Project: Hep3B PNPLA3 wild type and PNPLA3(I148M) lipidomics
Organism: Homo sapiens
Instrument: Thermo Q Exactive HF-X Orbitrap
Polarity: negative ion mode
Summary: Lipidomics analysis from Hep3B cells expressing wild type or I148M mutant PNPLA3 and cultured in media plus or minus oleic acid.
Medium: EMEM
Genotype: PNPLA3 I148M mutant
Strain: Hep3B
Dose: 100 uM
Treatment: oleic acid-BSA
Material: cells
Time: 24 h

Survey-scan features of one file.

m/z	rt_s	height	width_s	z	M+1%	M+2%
738.508	634	9.2e5	10	1	33	-
741.647	636	3.6e5	9	-	-	-
747.566	638	1.2e8	9	1	46	12
687.543	638	7.9e6	9	1	39	9
1450.132	638	3.1e6	7	1	86	39
877.524	638	4.5e5	12	1	63	-
748.489	638	4.1e5	5	-	-	-
1518.119	638	3.8e5	8	1	82	48
740.547	639	1.6e7	6	1	41	11
815.554	639	3.0e6	11	1	44	14
731.622	639	8.7e5	17	-	-	-
1443.112	639	6.0e5	5	1	79	33
739.541	640	9.1e5	7	-	-	-
580.494	641	2.7e6	10	1	40	6
810.529	641	7.3e5	8	1	46	-
814.560	641	3.4e5	27	-	-	-
797.603	644	6.9e6	11	1	50	15
648.482	644	2.9e6	10	1	36	9
777.634	644	1.3e6	5	1	43	14
815.649	645	3.7e5	11	1	49	-
773.534	647	1.0e7	7	1	48	-
659.513	647	2.6e6	5	1	42	9
248.960	648	1.1e7	10	-	-	-
729.616	648	6.1e6	17	1	50	-
850.561	648	4.9e6	15	1	52	-
365.342	648	4.2e5	5	1	30	-
799.550	649	7.1e6	6	1	55	-
782.638	649	5.5e6	13	1	47	11
745.610	649	2.5e6	11	1	71	28
738.508	649	9.1e5	6	1	41	-
806.535	649	4.9e5	4	1	38	17
733.502	649	3.8e5	6	1	37	-
732.496	649	3.7e5	6	-	-	-
473.344	649	3.6e5	6	1	30	-
761.530	649	3.5e5	6	-	-	-
235.926	649	1.0e6	6	1	7	-
563.228	649	8.4e5	6	1	33	46
299.919	649	7.7e5	3	-	-	-
561.228	649	7.5e5	5	-	-	-
560.228	649	5.8e5	6	-	-	-
719.587	649	5.7e5	10	-	-	-
562.229	649	5.0e5	4	-	-	-
505.350	649	4.5e5	8	1	37	-
311.169	649	4.3e5	6	1	19	-
557.229	649	4.3e5	6	1	34	75
325.184	649	3.9e5	5	1	24	-
726.509	649	3.7e5	6	1	53	-
475.360	649	3.4e5	6	1	27	-
231.931	650	1.7e6	4	-	-	-
759.519	650	9.5e5	5	1	45	-
712.493	650	5.0e5	7	1	49	-
762.598	650	4.8e5	11	1	57	19
249.963	650	4.7e5	10	-	-	-
744.564	651	5.3e6	5	1	47	13
698.558	651	6.3e5	5	1	44	-
818.518	652	3.9e5	13	1	51	19
876.576	653	6.1e6	12	1	54	17
813.597	653	2.3e6	4	1	52	14
812.551	653	1.5e6	5	1	51	-
778.636	653	4.9e5	4	1	27	-
648.482	653	4.2e5	5	-	-	-
793.629	654	7.5e5	11	1	51	14
830.496	654	6.9e5	10	1	43	-
762.508	656	2.0e7	10	1	49	13
750.529	656	1.2e7	12	1	44	11
773.582	658	4.7e6	11	1	52	12
709.647	658	1.1e6	11	1	47	18
911.562	658	9.9e5	9	1	50	20
788.524	661	8.4e7	8	1	52	14
856.511	661	1.9e6	9	1	43	12
885.550	661	1.8e6	7	1	57	18
1578.053	661	7.9e5	6	1	114	54
1520.068	662	8.9e5	8	1	111	53
720.498	662	5.7e5	7	1	50	-
909.550	663	3.8e6	5	1	56	-
685.482	665	3.7e5	18	-	-	-
845.536	665	8.1e5	15	1	31	-
776.612	666	4.3e5	12	-	-	-
1508.090	667	9.2e5	11	1	102	-
894.548	667	7.5e5	7	1	50	17
746.514	667	4.1e5	10	1	36	-
826.561	668	3.9e7	9	1	49	14
716.522	668	2.0e6	19	1	44	13
844.532	668	1.7e6	15	-	-	-
776.545	669	8.1e7	15	1	48	12
1558.105	669	7.6e5	9	1	99	-
688.492	670	3.5e6	21	1	39	13
1584.121	670	1.0e6	10	1	78	-
758.534	670	4.1e5	7	1	41	-
1534.106	672	8.7e5	12	1	98	-
787.550	673	7.1e5	9	-	-	-
920.565	673	7.0e5	10	1	60	-
1610.135	673	5.5e5	11	1	114	67
860.545	673	3.8e5	12	-	-	-
852.576	674	3.4e7	12	1	52	15
802.561	675	6.4e7	22	1	49	14
861.550	675	4.7e7	6	1	50	15
834.529	675	9.8e6	8	1	52	16
929.538	675	7.6e5	5	1	38	-
734.497	675	6.7e5	9	-	-	-
1619.109	675	5.5e5	6	1	96	56
1593.095	675	5.4e5	7	1	94	38
840.554	676	5.1e5	8	1	69	-
749.581	677	5.2e6	10	1	49	13
870.548	677	1.1e6	18	1	53	-
802.472	677	4.3e5	14	2	51	-
738.508	678	4.4e7	8	1	47	12
568.494	678	1.2e6	7	1	45	-
1560.117	678	6.8e5	17	1	73	-
806.496	678	6.0e5	8	1	56	-
636.482	678	5.2e5	9	1	43	-
1496.069	679	7.8e5	8	1	114	52
1504.037	679	4.4e5	5	1	84	-
879.596	680	4.7e5	18	1	34	-
760.514	681	1.2e7	10	1	46	12
911.566	681	3.8e6	7	1	60	17
721.503	681	6.9e5	6	1	53	-
1772.105	683	1.9e6	5	1	115	56
953.537	683	1.6e6	8	1	66	21
214.529	683	5.0e5	8	-	-	-
1617.095	683	3.6e5	6	-	-	-
885.550	684	2.1e8	6	1	52	16
1651.080	684	3.0e6	6	1	99	53
1643.111	684	1.2e6	7	1	102	56
1522.083	684	1.1e6	11	1	103	51
893.280	684	7.1e5	4	-	-	-
877.921	684	6.1e5	4	-	-	-
894.482	684	4.2e5	11	-	-	-
770.721	684	4.0e5	7	-	-	-
764.524	685	1.4e8	10	1	49	13
231.931	685	2.4e6	8	-	-	-
1530.053	685	1.7e6	7	1	90	47
214.525	685	6.5e5	17	-	-	-
885.069	685	6.4e5	7	1	82	-
764.137	685	4.7e5	8	1	52	-
221.387	685	4.6e5	6	-	-	-
1669.124	685	3.6e5	5	1	59	-
1674.077	685	3.5e5	6	-	-	-
832.511	686	1.8e6	10	1	48	-
747.519	686	1.5e7	9	1	44	12
1552.053	686	3.7e5	7	1	117	-
1548.101	688	4.6e5	9	1	87	42
786.529	689	2.3e7	11	1	49	13
848.545	690	4.9e5	14	-	-	-
714.508	691	1.2e7	13	1	46	-
790.539	691	9.4e6	7	1	58	15
828.576	692	2.9e7	14	1	52	16
896.564	693	8.1e5	12	1	54	16
782.496	693	3.9e5	14	1	46	-
761.581	693	2.3e6	12	1	45	12
861.549	695	1.7e6	7	1	61	18
768.556	695	5.5e5	12	-	-	-
773.534	697	1.8e7	8	1	48	13
810.529	698	1.6e7	9	1	49	14
841.522	698	3.9e5	7	1	43	-
740.524	699	3.8e7	7	1	45	12
808.511	699	1.1e6	10	1	50	-
746.513	701	4.3e6	8	-	-	-
836.544	702	3.7e6	10	1	51	18
800.546	702	5.8e5	17	1	50	-
797.535	705	7.8e5	8	1	62	16
764.546	706	3.0e6	11	1	51	13
772.529	706	1.7e6	9	-	-	-
865.592	707	1.2e6	14	-	-	-
873.550	707	5.6e5	6	1	50	-
825.548	707	4.9e5	15	-	-	-
797.605	708	3.8e7	13	1	47	12
752.524	708	1.2e6	10	1	41	14
737.583	708	9.1e5	13	1	39	13
796.598	708	2.4e6	13	-	-	-
824.545	709	1.0e6	15	-	-	-
866.595	709	6.9e5	13	1	28	-
790.562	711	1.5e7	16	1	45	13
878.592	711	8.4e5	17	1	53	-
1096.700	712	1.0e6	8	1	64	24
793.572	714	3.8e5	14	-	-	-
709.552	715	3.7e6	7	1	42	11
858.549	715	4.8e5	16	1	48	-
775.551	717	1.9e6	8	-	-	-
875.566	717	3.4e5	6	1	57	21
854.592	718	6.6e6	16	1	51	16
801.566	718	2.9e6	9	-	-	-
702.508	718	2.4e6	10	1	47	11
810.567	718	5.1e5	16	1	59	18
849.550	718	3.5e5	6	-	-	-
816.577	719	8.7e6	18	1	51	-
913.580	719	4.1e5	8	1	51	12
764.523	720	1.5e7	8	1	47	-
955.553	720	4.4e5	7	1	46	12
887.566	721	1.3e7	6	1	53	15
832.511	721	5.6e5	8	1	47	-
818.583	722	1.2e6	17	1	22	-
911.565	722	7.5e5	6	1	56	-
766.539	724	1.8e7	9	1	48	13
834.528	725	8.3e5	10	1	50	-
728.524	726	7.2e6	9	1	46	13
840.576	726	1.3e6	16	1	51	-
722.513	727	4.6e6	8	1	45	12
836.582	727	3.5e5	19	-	-	-
582.510	729	2.6e7	7	1	41	8
